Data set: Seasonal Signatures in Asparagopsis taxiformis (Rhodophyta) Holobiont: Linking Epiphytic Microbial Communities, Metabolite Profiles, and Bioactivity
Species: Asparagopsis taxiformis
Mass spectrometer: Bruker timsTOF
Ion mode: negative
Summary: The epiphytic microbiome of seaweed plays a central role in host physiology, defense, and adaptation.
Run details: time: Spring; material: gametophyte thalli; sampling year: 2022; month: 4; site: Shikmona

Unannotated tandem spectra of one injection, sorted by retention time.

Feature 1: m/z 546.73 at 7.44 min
peak_list <- data.frame(mz = c(126.91, 348.19, 444.24, 256.83, 212.83, 349.19),
  rel_int = c(100, 90, 49, 48, 42, 40))

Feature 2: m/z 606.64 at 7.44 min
peak_list <- data.frame(mz = c(126.90, 362.75, 235.06, 218.83),
  rel_int = c(100, 6, 4, 4))

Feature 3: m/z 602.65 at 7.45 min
peak_list <- data.frame(mz = c(126.90, 170.85, 373.20),
  rel_int = c(100, 22, 21))

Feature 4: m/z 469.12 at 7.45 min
peak_list <- data.frame(mz = c(126.91, 389.26, 390.25, 407.26),
  rel_int = c(100, 38, 35, 28))

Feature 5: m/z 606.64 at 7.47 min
peak_list <- data.frame(mz = c(126.90, 216.83, 214.83, 170.84),
  rel_int = c(100, 7, 3, 3))

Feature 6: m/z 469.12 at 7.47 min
peak_list <- data.frame(mz = c(126.91, 407.27, 409.26, 408.27, 389.26),
  rel_int = c(100, 45, 32, 30, 26))

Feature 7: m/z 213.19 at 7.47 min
peak_list <- data.frame(mz = c(213.19),
  rel_int = c(100))

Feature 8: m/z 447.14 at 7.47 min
peak_list <- data.frame(mz = c(126.90),
  rel_int = c(100))

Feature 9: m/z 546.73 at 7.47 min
peak_list <- data.frame(mz = c(126.90, 348.19, 256.83, 426.22, 339.15, 383.13, 419.15, 401.17, 211.99, 408.22, 258.83),
  rel_int = c(100, 80, 47, 46, 41, 38, 36, 34, 33, 33, 31))

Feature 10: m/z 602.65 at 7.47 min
peak_list <- data.frame(mz = c(126.90, 559.06),
  rel_int = c(100, 22))

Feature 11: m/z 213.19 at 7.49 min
peak_list <- data.frame(mz = c(213.18),
  rel_int = c(100))

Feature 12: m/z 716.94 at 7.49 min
peak_list <- data.frame(mz = c(126.90),
  rel_int = c(100))

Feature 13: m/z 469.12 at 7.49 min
peak_list <- data.frame(mz = c(126.90, 407.26, 389.26, 331.23),
  rel_int = c(100, 65, 54, 47))

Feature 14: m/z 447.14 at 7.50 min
peak_list <- data.frame(mz = c(126.91),
  rel_int = c(100))

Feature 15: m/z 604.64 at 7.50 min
peak_list <- data.frame(mz = c(126.90, 216.83, 529.24),
  rel_int = c(100, 6, 5))

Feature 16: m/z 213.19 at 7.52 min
peak_list <- data.frame(mz = c(213.19),
  rel_int = c(100))

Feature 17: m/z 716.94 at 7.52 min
peak_list <- data.frame(mz = c(126.90),
  rel_int = c(100))

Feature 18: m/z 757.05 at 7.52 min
peak_list <- data.frame(mz = c(757.05, 126.90, 116.93, 755.05),
  rel_int = c(100, 68, 41, 17))

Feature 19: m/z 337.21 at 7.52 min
peak_list <- data.frame(mz = c(337.20, 126.90),
  rel_int = c(100, 64))

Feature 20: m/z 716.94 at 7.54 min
peak_list <- data.frame(mz = c(126.91),
  rel_int = c(100))

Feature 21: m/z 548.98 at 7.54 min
peak_list <- data.frame(mz = c(476.99, 126.90, 548.97, 477.99, 476.00, 475.00, 230.81, 478.99, 216.83, 228.81),
  rel_int = c(100, 66, 59, 37, 36, 34, 31, 27, 26, 26))

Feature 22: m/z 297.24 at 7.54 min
peak_list <- data.frame(mz = c(297.24, 179.14),
  rel_int = c(100, 11))

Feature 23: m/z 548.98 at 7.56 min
peak_list <- data.frame(mz = c(476.99, 548.97, 126.90, 475.99, 477.99, 474.99, 478.99),
  rel_int = c(100, 83, 72, 57, 57, 52, 42))

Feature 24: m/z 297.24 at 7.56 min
peak_list <- data.frame(mz = c(297.24, 221.07),
  rel_int = c(100, 15))

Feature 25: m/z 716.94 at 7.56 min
peak_list <- data.frame(mz = c(126.90),
  rel_int = c(100))

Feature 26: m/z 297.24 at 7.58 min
peak_list <- data.frame(mz = c(297.24, 253.25),
  rel_int = c(100, 13))

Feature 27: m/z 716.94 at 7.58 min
peak_list <- data.frame(mz = c(126.91),
  rel_int = c(100))

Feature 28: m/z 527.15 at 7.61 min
peak_list <- data.frame(mz = c(116.93, 126.91, 126.90, 129.02, 269.52, 467.21, 465.19, 472.23),
  rel_int = c(100, 68, 65, 57, 56, 56, 54, 54))

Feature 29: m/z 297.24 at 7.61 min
peak_list <- data.frame(mz = c(297.24, 279.23),
  rel_int = c(100, 9))

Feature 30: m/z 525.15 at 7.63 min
peak_list <- data.frame(mz = c(126.90, 427.21, 337.22, 146.91),
  rel_int = c(100, 38, 36, 35))

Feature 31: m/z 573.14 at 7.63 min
peak_list <- data.frame(mz = c(126.91, 127.00, 417.17),
  rel_int = c(100, 3, 2))

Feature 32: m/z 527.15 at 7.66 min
peak_list <- data.frame(mz = c(126.91, 129.02, 373.20),
  rel_int = c(100, 94, 56))

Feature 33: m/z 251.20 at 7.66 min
peak_list <- data.frame(mz = c(251.20, 139.12, 178.09),
  rel_int = c(100, 23, 20))

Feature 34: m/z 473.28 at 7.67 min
peak_list <- data.frame(mz = c(473.28, 126.91),
  rel_int = c(100, 9))

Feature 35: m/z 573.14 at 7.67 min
peak_list <- data.frame(mz = c(126.90, 127.00, 490.09, 285.19),
  rel_int = c(100, 4, 2, 2))

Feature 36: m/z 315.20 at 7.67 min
peak_list <- data.frame(mz = c(236.21),
  rel_int = c(100))

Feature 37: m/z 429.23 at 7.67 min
peak_list <- data.frame(mz = c(346.79, 411.22, 355.23),
  rel_int = c(100, 93, 87))

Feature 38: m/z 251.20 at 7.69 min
peak_list <- data.frame(mz = c(251.20, 101.34),
  rel_int = c(100, 20))

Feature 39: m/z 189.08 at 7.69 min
peak_list <- data.frame(mz = c(126.90),
  rel_int = c(100))

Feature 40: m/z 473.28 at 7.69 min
peak_list <- data.frame(mz = c(473.28, 126.90, 473.38),
  rel_int = c(100, 46, 26))

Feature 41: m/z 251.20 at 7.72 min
peak_list <- data.frame(mz = c(251.20),
  rel_int = c(100))

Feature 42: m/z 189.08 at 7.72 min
peak_list <- data.frame(mz = c(126.91),
  rel_int = c(100))

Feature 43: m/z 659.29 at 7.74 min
peak_list <- data.frame(mz = c(126.91, 184.99, 171.98, 558.20, 528.18, 224.92, 597.07),
  rel_int = c(100, 40, 39, 39, 35, 30, 30))

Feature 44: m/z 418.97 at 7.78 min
peak_list <- data.frame(mz = c(115.04),
  rel_int = c(100))

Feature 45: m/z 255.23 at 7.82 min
peak_list <- data.frame(mz = c(255.23),
  rel_int = c(100))

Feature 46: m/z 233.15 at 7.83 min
peak_list <- data.frame(mz = c(233.16),
  rel_int = c(100))

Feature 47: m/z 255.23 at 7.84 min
peak_list <- data.frame(mz = c(255.23, 154.95),
  rel_int = c(100, 13))

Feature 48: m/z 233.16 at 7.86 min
peak_list <- data.frame(mz = c(233.15, 233.13, 217.13),
  rel_int = c(100, 2, 2))

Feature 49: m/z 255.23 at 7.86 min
peak_list <- data.frame(mz = c(255.23, 183.14),
  rel_int = c(100, 6))

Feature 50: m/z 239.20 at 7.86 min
peak_list <- data.frame(mz = c(239.20),
  rel_int = c(100))

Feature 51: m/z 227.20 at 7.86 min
peak_list <- data.frame(mz = c(227.20),
  rel_int = c(100))
